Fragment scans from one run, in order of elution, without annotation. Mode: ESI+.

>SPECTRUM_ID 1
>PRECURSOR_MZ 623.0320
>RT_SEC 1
# Peak m/z	Relative
331.9537	116
351.9601	78
393.9719	200
413.9759	93
415.9730	140
455.9885	179
457.9861	59
475.9922	186
477.9899	321
478.9829	45
540.0064	862
541.0089	77
558.0146	252
623.0306	999

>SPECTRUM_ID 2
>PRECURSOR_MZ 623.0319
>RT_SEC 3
# Peak m/z	Relative
289.9456	62
331.9546	101
393.9720	139
413.9767	123
415.9736	109
455.9874	182
475.9927	157
477.9889	277
478.9947	53
540.0057	936
541.0125	112
558.0176	339
559.0176	46
623.0325	999

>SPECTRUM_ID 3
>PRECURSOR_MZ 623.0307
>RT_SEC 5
# Peak m/z	Relative
287.9483	48
331.9543	97
351.9586	50
353.9562	57
393.9727	157
413.9770	114
415.9720	89
455.9877	171
475.9934	154
477.9890	306
540.0061	924
541.0068	90
558.0164	247
623.0320	999

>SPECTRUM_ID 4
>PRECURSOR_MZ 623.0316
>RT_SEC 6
# Peak m/z	Relative
329.9585	44
331.9552	99
351.9580	85
353.9634	48
393.9713	174
413.9778	99
415.9722	73
455.9884	123
475.9935	123
477.9913	328
540.0065	723
541.0091	94
558.0152	274
623.0306	999

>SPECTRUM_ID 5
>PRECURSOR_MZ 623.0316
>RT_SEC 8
# Peak m/z	Relative
331.9583	97
351.9598	69
393.9703	184
413.9797	126
415.9735	109
455.9867	143
457.9845	57
475.9964	193
477.9911	335
478.9945	54
540.0067	835
541.0064	122
558.0164	266
623.0320	999

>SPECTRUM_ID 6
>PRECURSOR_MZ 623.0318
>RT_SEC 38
# Peak m/z	Relative
289.9441	57
331.9548	88
353.9610	49
393.9723	173
413.9813	89
415.9710	114
455.9856	149
457.9854	65
475.9945	153
477.9896	321
540.0059	843
541.0044	114
558.0168	256
623.0310	999

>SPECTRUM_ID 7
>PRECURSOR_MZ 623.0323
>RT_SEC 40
# Peak m/z	Relative
287.9467	49
331.9542	67
351.9597	60
393.9730	136
413.9789	114
415.9738	110
455.9919	128
457.9817	54
475.9938	165
477.9902	300
540.0062	762
541.0061	97
558.0173	282
623.0305	999

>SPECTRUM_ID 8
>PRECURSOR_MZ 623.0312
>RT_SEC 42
# Peak m/z	Relative
269.9424	56
331.9554	106
351.9569	54
393.9705	149
413.9772	97
415.9731	79
455.9886	147
475.9930	170
477.9917	232
540.0070	806
541.0123	86
558.0161	278
559.0166	52
623.0325	999

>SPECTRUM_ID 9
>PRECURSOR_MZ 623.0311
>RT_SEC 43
# Peak m/z	Relative
289.9444	38
291.9348	41
331.9550	92
393.9730	157
413.9754	40
415.9736	102
455.9911	107
457.9838	55
475.9958	159
477.9891	311
540.0049	686
541.0060	103
558.0190	232
623.0323	999

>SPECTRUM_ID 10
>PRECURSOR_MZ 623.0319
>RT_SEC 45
# Peak m/z	Relative
289.9410	51
331.9539	80
351.9642	63
393.9719	167
413.9783	83
415.9734	107
455.9904	177
475.9929	187
477.9900	267
478.9926	55
540.0054	787
541.0113	73
558.0164	316
623.0319	999

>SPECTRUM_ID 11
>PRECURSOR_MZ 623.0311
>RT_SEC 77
# Peak m/z	Relative
269.9391	66
331.9557	65
351.9583	69
353.9590	67
393.9731	168
413.9769	132
415.9714	117
455.9865	144
475.9941	186
477.9887	287
540.0055	826
541.0101	65
558.0161	276
623.0325	999

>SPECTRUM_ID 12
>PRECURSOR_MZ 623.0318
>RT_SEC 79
# Peak m/z	Relative
289.9432	58
331.9539	99
351.9614	81
393.9710	115
413.9783	87
415.9759	112
455.9870	149
457.9791	53
475.9947	155
477.9887	353
540.0067	881
541.0085	89
558.0145	346
623.0315	999

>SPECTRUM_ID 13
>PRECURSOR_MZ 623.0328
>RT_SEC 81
# Peak m/z	Relative
331.9545	77
351.9611	84
393.9718	174
395.9694	51
413.9776	104
415.9735	99
455.9873	177
457.9825	54
475.9969	111
477.9908	320
540.0051	777
541.0054	102
558.0178	294
623.0319	999

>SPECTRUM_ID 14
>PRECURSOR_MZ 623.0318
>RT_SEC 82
# Peak m/z	Relative
289.9449	49
331.9538	89
333.9486	45
351.9621	51
393.9708	183
413.9757	125
415.9727	151
455.9868	119
475.9920	115
477.9909	341
540.0071	788
541.0101	95
558.0166	285
623.0319	999

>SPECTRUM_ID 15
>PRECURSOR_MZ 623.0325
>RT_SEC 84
# Peak m/z	Relative
289.9410	50
331.9552	92
351.9595	75
393.9721	150
413.9793	98
415.9750	132
455.9879	130
457.9808	72
475.9941	209
477.9874	274
540.0055	721
541.0119	76
558.0156	322
623.0320	999

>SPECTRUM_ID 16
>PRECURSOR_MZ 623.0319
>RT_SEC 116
# Peak m/z	Relative
289.9436	55
331.9544	84
351.9626	66
393.9706	189
413.9762	114
415.9714	112
455.9863	156
457.9843	72
475.9947	145
477.9894	326
540.0074	903
541.0073	113
558.0150	249
623.0322	999

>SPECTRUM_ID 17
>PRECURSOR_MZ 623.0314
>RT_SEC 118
# Peak m/z	Relative
311.9485	48
331.9540	86
351.9585	84
393.9731	165
395.9662	46
413.9772	125
415.9712	116
455.9865	131
475.9926	151
477.9887	329
540.0063	985
541.0085	124
558.0196	296
623.0323	999

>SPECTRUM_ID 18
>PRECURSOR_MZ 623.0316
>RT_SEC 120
# Peak m/z	Relative
289.9431	60
331.9548	97
351.9610	92
393.9714	209
413.9797	86
415.9722	119
455.9869	137
457.9853	78
475.9967	191
477.9895	318
540.0071	925
541.0094	148
558.0151	272
623.0323	999

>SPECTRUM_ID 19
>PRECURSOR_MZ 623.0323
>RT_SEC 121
# Peak m/z	Relative
287.9497	55
289.9430	49
331.9544	91
351.9633	48
393.9706	177
413.9758	91
415.9725	81
455.9870	143
475.9952	161
477.9895	291
540.0066	783
541.0083	127
558.0181	268
623.0325	999

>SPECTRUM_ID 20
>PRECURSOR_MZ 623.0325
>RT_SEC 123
# Peak m/z	Relative
289.9417	72
331.9539	77
333.9515	62
351.9616	66
393.9729	166
413.9770	82
415.9725	127
455.9915	119
475.9953	208
477.9905	337
540.0054	734
541.0111	91
558.0145	245
623.0327	999

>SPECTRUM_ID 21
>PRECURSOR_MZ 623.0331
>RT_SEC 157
# Peak m/z	Relative
289.9457	50
331.9532	66
351.9601	65
393.9696	125
413.9794	101
415.9759	76
455.9910	158
457.9832	41
475.9953	183
477.9895	287
540.0056	811
541.0114	106
558.0155	262
623.0331	999

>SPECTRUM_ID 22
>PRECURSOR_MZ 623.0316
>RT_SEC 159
# Peak m/z	Relative
289.9455	62
331.9536	79
351.9593	56
373.9634	64
393.9689	117
413.9762	127
415.9740	129
455.9920	135
475.9931	177
477.9899	224
540.0056	837
541.0079	129
558.0166	243
623.0321	999

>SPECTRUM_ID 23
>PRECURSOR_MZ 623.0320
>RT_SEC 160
# Peak m/z	Relative
331.9538	105
351.9625	66
353.9546	57
393.9729	181
413.9807	89
415.9718	125
455.9878	174
457.9822	59
475.9924	161
477.9906	289
540.0046	760
541.0101	150
558.0153	296
623.0305	999

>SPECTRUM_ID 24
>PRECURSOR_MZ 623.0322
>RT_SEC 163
# Peak m/z	Relative
125.9924	44
289.9424	71
331.9556	71
351.9610	80
393.9724	183
413.9797	125
415.9755	96
455.9888	116
475.9944	154
477.9890	274
540.0062	748
541.0093	110
558.0168	253
623.0331	999

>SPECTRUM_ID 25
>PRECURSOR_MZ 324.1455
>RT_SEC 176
# Peak m/z	Relative
97.0660	40
117.0609	27
123.0455	31
133.0538	92
150.0549	147
151.0644	871
152.0665	119
153.0773	32
154.0920	34
161.0933	38
163.1117	28
166.0869	999
167.0920	78
235.1320	28

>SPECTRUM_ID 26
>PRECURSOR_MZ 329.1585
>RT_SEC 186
# Peak m/z	Relative
95.0499	48
138.0562	130
161.0599	42
217.0510	999
218.0546	139
240.0808	45
255.1043	134
271.0644	40
282.0526	87
283.0986	133
299.0936	42
310.1103	57
311.0927	661
312.0971	163

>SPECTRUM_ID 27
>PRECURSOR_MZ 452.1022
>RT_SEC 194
# Peak m/z	Relative
151.0400	278
209.0451	152
213.0227	40
250.0180	999
251.0216	132
255.0428	87
273.0533	46
296.0236	690
297.0259	108
298.0219	42
304.0833	210
361.0823	39
437.1009	42
450.2402	666

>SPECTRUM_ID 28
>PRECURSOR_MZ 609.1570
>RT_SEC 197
# Peak m/z	Relative
136.0626	999
137.0659	45
298.0720	46
312.0897	28
352.0649	32
356.0772	69
362.0475	37
415.0911	160
416.0927	38
426.1172	33
442.0829	30
444.0947	100
461.1468	36
579.1442	27

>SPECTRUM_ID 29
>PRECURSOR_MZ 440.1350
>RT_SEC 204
# Peak m/z	Relative
209.0791	207
221.1175	96
237.1158	116
275.0685	227
290.1036	990
291.1055	162
293.0790	999
294.0831	107
299.0516	105
311.0337	95
329.0431	185
367.0916	93
425.0978	317
440.1314	555

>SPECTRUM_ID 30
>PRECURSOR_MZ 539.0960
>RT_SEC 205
# Peak m/z	Relative
217.0519	73
259.0612	398
260.0655	87
279.1189	26
281.0432	999
281.1360	39
282.0479	139
283.0475	25
333.0289	72

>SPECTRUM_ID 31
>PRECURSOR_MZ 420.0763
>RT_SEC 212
# Peak m/z	Relative
209.0455	258
298.0195	84
299.0420	81
301.0178	858
302.0218	135
315.0337	991
316.0374	149
317.0151	175
326.0502	999
327.0493	200
370.0401	249
371.0338	73
388.0501	669
389.0517	120

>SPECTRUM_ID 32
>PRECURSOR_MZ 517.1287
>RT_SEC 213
# Peak m/z	Relative
123.0431	88
139.0892	115
170.0836	106
301.0165	252
315.0331	701
316.0392	97
388.0547	110
431.0762	281
439.0987	213
473.0892	999
474.0931	275
485.1028	357
486.1038	155
515.0956	170

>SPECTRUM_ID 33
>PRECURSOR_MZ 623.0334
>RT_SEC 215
# Peak m/z	Relative
293.1765	91
331.9525	70
351.9588	71
373.9664	56
393.9724	169
413.9791	99
415.9706	112
455.9931	114
475.9930	143
477.9897	325
540.0073	752
541.0147	86
558.0189	301
623.0320	999

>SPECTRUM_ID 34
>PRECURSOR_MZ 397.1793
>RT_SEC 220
# Peak m/z	Relative
91.0544	42
120.0811	234
123.0436	44
145.0649	53
151.0403	41
166.0885	28
173.0580	46
190.0872	999
191.0930	137
209.0777	47
217.0484	27
223.0952	37
237.1100	30
271.0623	28

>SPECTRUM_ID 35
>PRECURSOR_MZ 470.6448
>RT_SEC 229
# Peak m/z	Relative
121.0649	67
136.0629	567
137.0656	58
150.0928	435
217.0514	383
218.0528	61
259.0613	999
260.0642	187
271.0617	48
283.0625	74
324.0648	144
325.0732	204
326.0773	52
353.0677	180

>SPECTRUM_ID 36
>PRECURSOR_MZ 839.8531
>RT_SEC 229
# Peak m/z	Relative
147.0663	188
150.0932	260
253.1978	391
271.2079	164
324.0647	173
325.0719	259
353.0675	999
354.0705	349
547.1722	665
548.1752	187
721.4117	581
722.4208	180
739.4290	333
805.2286	274

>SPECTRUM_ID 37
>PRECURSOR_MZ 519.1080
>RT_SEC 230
# Peak m/z	Relative
219.0667	113
255.0657	79
270.0901	713
271.0939	182
298.0174	107
301.0185	999
302.0214	186
303.0202	86
315.0322	159
342.0450	260
384.0544	64
427.0579	136
445.0711	707
446.0742	150

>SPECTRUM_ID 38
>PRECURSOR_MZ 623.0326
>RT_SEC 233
# Peak m/z	Relative
290.9268	61
331.9556	54
351.9630	63
353.9576	54
393.9727	170
413.9752	137
415.9742	90
455.9897	98
475.9922	142
477.9893	316
540.0052	782
541.0028	77
558.0182	226
623.0330	999

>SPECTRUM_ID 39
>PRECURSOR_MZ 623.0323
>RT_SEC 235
# Peak m/z	Relative
289.9414	71
331.9532	82
351.9610	81
393.9677	182
413.9730	75
415.9715	87
455.9875	170
457.9875	82
475.9941	200
477.9892	217
540.0079	869
541.0142	87
558.0182	254
623.0312	999

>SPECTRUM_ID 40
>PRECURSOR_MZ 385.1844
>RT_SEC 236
# Peak m/z	Relative
137.0263	34
251.0714	115
255.1213	77
269.0465	118
279.0632	147
293.0835	108
294.0871	53
307.0608	42
311.0940	110
321.0783	999
322.0811	206
323.0868	48
339.0879	77
349.0709	40

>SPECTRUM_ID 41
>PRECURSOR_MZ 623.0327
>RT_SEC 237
# Peak m/z	Relative
123.0428	75
217.0507	75
331.9524	79
351.9574	71
393.9707	91
413.9738	100
415.9693	71
455.9864	136
475.9933	123
477.9894	343
540.0081	781
541.0105	97
558.0133	249
623.0330	999

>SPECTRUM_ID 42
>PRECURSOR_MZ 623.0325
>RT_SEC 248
# Peak m/z	Relative
123.0421	115
151.0393	123
289.9437	79
331.9510	100
393.9698	151
413.9763	135
415.9730	117
455.9863	155
475.9931	140
477.9923	354
540.0049	852
541.0131	127
558.0132	296
623.0319	999

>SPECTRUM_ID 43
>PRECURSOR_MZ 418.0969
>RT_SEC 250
# Peak m/z	Relative
86.0610	136
97.0658	52
123.0819	50
298.0190	53
299.0368	84
301.0166	242
302.0181	85
326.0488	685
327.0496	134
328.0448	59
343.0272	42
344.0592	999
345.0642	169
346.0628	73

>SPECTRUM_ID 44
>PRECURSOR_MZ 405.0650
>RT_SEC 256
# Peak m/z	Relative
255.0658	65
273.0198	54
299.0369	62
300.0107	82
301.0198	284
302.0203	49
303.0209	32
314.0227	42
317.0142	105
327.0334	999
328.0377	200
329.0476	622
330.0540	121
373.0403	147

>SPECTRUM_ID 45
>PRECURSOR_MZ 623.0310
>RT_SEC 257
# Peak m/z	Relative
123.0423	64
289.9428	78
331.9546	66
393.9743	216
413.9777	73
415.9804	77
455.9883	123
457.9902	63
475.9908	184
477.9886	261
540.0081	779
541.0096	84
558.0165	261
623.0329	999

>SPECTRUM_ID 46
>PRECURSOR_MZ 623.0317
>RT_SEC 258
# Peak m/z	Relative
303.0305	47
309.9541	40
331.9527	61
373.9699	40
393.9729	126
413.9791	103
415.9740	117
455.9854	161
475.9939	162
477.9915	208
540.0058	796
541.0089	86
558.0149	307
623.0333	999

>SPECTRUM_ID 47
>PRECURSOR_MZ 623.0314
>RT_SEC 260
# Peak m/z	Relative
123.0434	47
287.9489	58
331.9514	66
373.9619	46
393.9707	151
413.9800	139
415.9729	80
455.9905	113
475.9968	121
477.9903	296
540.0059	792
541.0092	66
558.0145	215
623.0328	999

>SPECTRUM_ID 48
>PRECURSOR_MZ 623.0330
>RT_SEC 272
# Peak m/z	Relative
331.9530	123
351.9647	81
393.9702	193
413.9802	99
415.9720	127
455.9875	106
457.9823	79
475.9968	148
477.9921	269
540.0065	874
541.0066	81
558.0151	227
559.0211	90
623.0320	999

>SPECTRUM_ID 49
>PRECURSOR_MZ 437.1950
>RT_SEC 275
# Peak m/z	Relative
111.0432	89
121.1023	83
123.0413	94
137.0594	88
161.1064	200
217.0522	158
231.1039	81
241.1264	73
251.1252	80
259.1370	136
267.1249	111
271.0620	130
435.2408	77
437.1924	999

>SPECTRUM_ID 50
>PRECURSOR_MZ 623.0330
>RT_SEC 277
# Peak m/z	Relative
123.0431	64
137.0574	69
351.9594	77
393.9697	162
413.9788	118
415.9744	106
455.9879	147
475.9921	144
477.9899	238
511.0649	58
540.0071	725
541.0060	79
558.0216	172
623.0326	999

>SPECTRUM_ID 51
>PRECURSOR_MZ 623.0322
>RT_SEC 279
# Peak m/z	Relative
123.0434	62
289.9444	55
290.9295	58
331.9549	98
393.9723	127
413.9771	84
415.9759	73
455.9902	172
475.9926	146
477.9906	255
540.0056	819
541.0087	63
558.0155	234
623.0314	999

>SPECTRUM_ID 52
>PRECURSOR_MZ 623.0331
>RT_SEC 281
# Peak m/z	Relative
123.0426	77
209.0804	57
292.9248	60
331.9531	67
393.9721	168
413.9739	83
415.9723	63
455.9889	199
475.9937	149
477.9891	258
540.0070	702
541.0112	105
558.0187	254
623.0329	999

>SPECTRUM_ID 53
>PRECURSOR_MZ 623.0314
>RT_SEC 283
# Peak m/z	Relative
248.9845	101
323.1478	79
331.9521	120
351.9634	78
393.9729	142
413.9764	118
415.9751	107
455.9918	120
475.9904	166
477.9873	294
540.0069	979
541.0084	122
558.0173	261
623.0319	999

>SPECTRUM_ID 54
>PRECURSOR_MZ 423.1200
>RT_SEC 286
# Peak m/z	Relative
92.0507	29
93.0586	93
109.0535	73
122.0622	32
124.0763	322
125.0596	27
125.0798	30
138.0559	390
152.0718	251
153.0794	999
154.0845	93
174.1164	40
216.0434	44
270.0413	89

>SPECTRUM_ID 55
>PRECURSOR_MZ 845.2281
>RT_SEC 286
# Peak m/z	Relative
123.0418	111
123.0822	55
137.0584	51
152.0707	357
153.0782	666
154.0834	66
181.0856	71
253.1042	67
255.1210	64
270.0428	183
399.2102	47
423.1197	999
424.1233	370
843.3881	46

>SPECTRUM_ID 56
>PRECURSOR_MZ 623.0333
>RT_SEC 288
# Peak m/z	Relative
123.0417	69
137.0582	64
289.9471	88
331.9521	78
351.9599	73
393.9683	159
413.9781	131
415.9701	120
455.9881	109
475.9961	149
477.9918	246
540.0080	856
558.0165	253
623.0323	999

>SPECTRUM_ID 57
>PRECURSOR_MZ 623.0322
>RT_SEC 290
# Peak m/z	Relative
281.0989	106
351.9595	78
367.1400	96
393.9755	143
413.9785	115
415.9807	74
453.1743	80
455.9907	160
475.9966	168
477.9873	233
540.0078	956
541.0078	112
558.0193	377
623.0302	999

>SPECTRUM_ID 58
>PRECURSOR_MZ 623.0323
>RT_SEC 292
# Peak m/z	Relative
209.0781	81
323.1487	65
331.9575	88
351.9612	99
393.9756	136
413.9760	131
415.9683	76
455.9918	110
475.9931	143
477.9869	285
540.0060	796
541.0099	91
558.0139	268
623.0322	999

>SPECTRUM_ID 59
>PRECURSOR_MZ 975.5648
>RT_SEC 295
# Peak m/z	Relative
270.1471	124
282.1823	174
355.2004	349
440.2509	488
441.2532	164
523.3271	121
653.3599	330
654.3692	134
738.4160	430
739.4173	199
823.4644	622
824.4700	202
841.4926	999
842.4929	515

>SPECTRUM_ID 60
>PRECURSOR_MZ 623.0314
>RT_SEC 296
# Peak m/z	Relative
123.0432	63
295.1488	62
331.9574	86
341.1601	56
393.9720	185
413.9762	109
415.9705	112
455.9857	163
475.9904	148
477.9901	276
540.0072	691
541.0139	67
558.0164	234
623.0318	999

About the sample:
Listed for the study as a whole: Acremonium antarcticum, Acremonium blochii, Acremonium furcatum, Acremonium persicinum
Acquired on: impact HD
Preparation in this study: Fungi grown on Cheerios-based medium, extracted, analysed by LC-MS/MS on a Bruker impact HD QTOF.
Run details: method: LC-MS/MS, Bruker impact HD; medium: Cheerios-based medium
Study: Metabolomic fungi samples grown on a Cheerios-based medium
